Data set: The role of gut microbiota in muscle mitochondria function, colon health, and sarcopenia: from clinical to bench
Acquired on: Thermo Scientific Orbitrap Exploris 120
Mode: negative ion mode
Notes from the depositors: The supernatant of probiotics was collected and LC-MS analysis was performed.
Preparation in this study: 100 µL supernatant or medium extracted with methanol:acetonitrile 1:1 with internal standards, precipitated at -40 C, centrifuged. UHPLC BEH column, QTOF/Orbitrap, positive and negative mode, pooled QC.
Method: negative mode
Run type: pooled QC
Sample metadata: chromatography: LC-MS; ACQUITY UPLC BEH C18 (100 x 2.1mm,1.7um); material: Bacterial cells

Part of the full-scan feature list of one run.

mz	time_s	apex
74.0	196	2.7e5
810.4	196	2.4e5
497.2	196	2.3e5
84.2	196	2.3e5
572.3	196	2.1e5
795.4	196	1.5e5
609.2	196	1.5e5
100.0	196	1.2e5
184.1	196	1.1e5
595.3	196	1.1e5
606.3	196	1.0e5
197.1	196	9.7e4
436.7	196	8.5e4
94.0	197	8.1e4
171.0	198	2.4e6
175.1	198	1.8e6
598.3	198	9.1e5
590.3	198	4.4e5
127.1	198	3.0e5
338.1	198	2.2e5
282.1	198	2.0e5
619.3	198	1.3e5
743.4	198	1.1e5
1023.6	198	9.6e5
457.3	198	6.2e5
255.2	198	5.8e5
270.1	198	4.7e5
404.1	198	3.4e5
529.3	198	2.3e5
596.3	198	8.0e4
793.4	199	2.1e6
554.3	199	1.8e6
296.0	199	1.6e6
396.7	199	1.5e6
516.2	199	1.3e6
274.1	199	1.3e6
213.1	199	1.2e6
429.2	199	1.1e6
225.1	199	9.0e5
241.1	199	8.3e5
